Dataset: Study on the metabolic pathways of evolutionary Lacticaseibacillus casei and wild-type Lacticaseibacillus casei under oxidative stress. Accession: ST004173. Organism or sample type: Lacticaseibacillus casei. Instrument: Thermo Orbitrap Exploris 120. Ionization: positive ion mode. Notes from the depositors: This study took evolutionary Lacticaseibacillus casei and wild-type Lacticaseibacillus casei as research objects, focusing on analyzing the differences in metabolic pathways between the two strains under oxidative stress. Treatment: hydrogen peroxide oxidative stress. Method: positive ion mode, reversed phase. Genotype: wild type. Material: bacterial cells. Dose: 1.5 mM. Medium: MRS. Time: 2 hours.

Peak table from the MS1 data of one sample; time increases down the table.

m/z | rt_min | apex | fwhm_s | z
139.9632 | 0.02 | 1.0e7 | 1 | 1
87.0040 | 0.02 | 8.2e6 | 1 | -
109.0223 | 0.02 | 7.5e6 | 1 | 1
90.0053 | 0.02 | 5.3e6 | 2 | -
318.8865 | 0.02 | 2.5e6 | 2 | -
112.0179 | 0.02 | 1.3e7 | 2 | -
97.5143 | 0.02 | 1.1e7 | 1 | 1
180.9898 | 0.02 | 1.1e7 | 1 | 1
99.0137 | 0.02 | 1.0e7 | 1 | -
110.5218 | 0.02 | 9.9e6 | 1 | -
100.5099 | 0.02 | 8.9e6 | 2 | -
138.4799 | 0.02 | 7.9e6 | 1 | -
186.9809 | 0.02 | 6.9e6 | 2 | -
285.8934 | 0.02 | 5.9e6 | 1 | -
126.9719 | 0.02 | 5.6e6 | 1 | -
305.8995 | 0.02 | 5.5e6 | 1 | -
97.9687 | 0.02 | 4.5e6 | 1 | -
98.0136 | 0.02 | 4.2e6 | 1 | -
149.9880 | 0.02 | 4.0e6 | 1 | -
181.9883 | 0.02 | 3.9e6 | 1 | -
195.9934 | 0.02 | 3.8e6 | 1 | -
140.9617 | 0.02 | 3.8e6 | 1 | -
144.9821 | 0.02 | 3.8e6 | 2 | -
142.9589 | 0.02 | 3.5e6 | 1 | -
111.9683 | 0.02 | 3.4e6 | 1 | -
246.8621 | 0.02 | 3.3e6 | 1 | -
116.5241 | 0.02 | 3.2e6 | 1 | -
111.5218 | 0.02 | 2.9e6 | 2 | -
99.0122 | 0.02 | 2.8e6 | 2 | -
131.9741 | 0.02 | 2.8e6 | 2 | -
167.9985 | 0.02 | 2.7e6 | 1 | -
286.8916 | 0.02 | 2.6e6 | 1 | -
91.0058 | 0.02 | 2.4e6 | 2 | -
200.9956 | 0.02 | 2.3e6 | 1 | -
96.0109 | 0.02 | 2.1e6 | 1 | -
140.9957 | 0.02 | 2.0e6 | 2 | -
146.9803 | 0.02 | 2.0e6 | 2 | -
152.9949 | 0.02 | 2.0e6 | 1 | -
113.0167 | 0.02 | 1.9e6 | 2 | -
77.0011 | 0.02 | 1.9e6 | 1 | -
90.0067 | 0.03 | 9.4e6 | 2 | -
109.5215 | 0.03 | 2.8e6 | 1 | -
304.8917 | 0.03 | 2.4e6 | 2 | -
77.9986 | 0.04 | 1.0e7 | 2 | -
90.0085 | 0.05 | 7.5e6 | 2 | -
89.0093 | 0.06 | 2.5e6 | 1 | -
97.5144 | 0.08 | 2.4e6 | 7 | -
111.0202 | 0.10 | 8.4e6 | 3 | -
76.0394 | 0.10 | 2.6e6 | 11 | -
100.5099 | 0.11 | 2.5e6 | 7 | -
113.9637 | 0.14 | 6.8e6 | 9 | -
111.0202 | 0.14 | 8.9e6 | 8 | -
77.9988 | 0.14 | 4.2e6 | 3 | -
88.5091 | 0.25 | 4.8e6 | 5 | -
100.5099 | 0.25 | 2.9e6 | 6 | -
76.0393 | 0.25 | 2.1e6 | 5 | -
111.0202 | 0.26 | 9.1e6 | 2 | -
77.9988 | 0.26 | 3.7e6 | 6 | -
282.9104 | 0.27 | 2.0e6 | 21 | -
88.5091 | 0.29 | 4.3e6 | 3 | 1
77.9988 | 0.29 | 3.6e6 | 2 | -
113.9637 | 0.31 | 6.0e6 | 3 | -
111.0202 | 0.31 | 8.9e6 | 3 | -
118.0862 | 0.31 | 6.9e6 | 8 | -
77.9988 | 0.32 | 3.7e6 | 4 | -
91.5046 | 0.32 | 3.5e6 | 3 | -
113.9636 | 0.34 | 5.2e6 | 3 | -
100.5099 | 0.34 | 2.3e6 | 3 | -
852.2979 | 0.37 | 2.1e6 | 3 | 1
77.9988 | 0.40 | 2.8e6 | 1 | -
113.9637 | 0.41 | 4.6e6 | 2 | -
100.5099 | 0.41 | 2.4e6 | 2 | -
76.0393 | 0.41 | 1.9e6 | 2 | 1
111.0202 | 0.42 | 7.4e6 | 3 | -
77.9988 | 0.43 | 3.1e6 | 2 | -
100.5099 | 0.43 | 2.4e6 | 4 | -
88.0757 | 0.44 | 4.1e6 | 6 | -
111.0202 | 0.45 | 7.8e6 | 1 | -
88.5091 | 0.45 | 4.2e6 | 9 | 1
118.0862 | 0.45 | 6.7e6 | 4 | -
113.9637 | 0.45 | 5.3e6 | 4 | -
77.9988 | 0.45 | 3.3e6 | 3 | -
90.0084 | 0.47 | 3.9e6 | 4 | -
102.1151 | 0.47 | 3.6e6 | 3 | -
81.5206 | 0.48 | 9.8e6 | 1 | -
93.6019 | 0.48 | 3.6e6 | 4 | -
85.0886 | 0.48 | 2.9e6 | 4 | -
174.1362 | 0.48 | 3.1e6 | 4 | 2
202.6288 | 0.49 | 5.1e6 | 3 | 2
146.1652 | 0.49 | 4.8e6 | 3 | 1
138.1075 | 0.49 | 2.2e6 | 4 | -
203.2230 | 0.49 | 1.4e7 | 5 | 1
98.0135 | 0.49 | 7.3e6 | 1 | -
112.0061 | 0.49 | 5.3e6 | 1 | -
79.0178 | 0.49 | 4.5e6 | 1 | -
216.6317 | 0.49 | 4.1e6 | 4 | -
266.6579 | 0.49 | 3.9e6 | 3 | 2
365.2758 | 0.49 | 2.6e6 | 3 | -
308.2179 | 0.49 | 2.1e6 | 3 | -
178.1079 | 0.49 | 1.9e6 | 4 | -
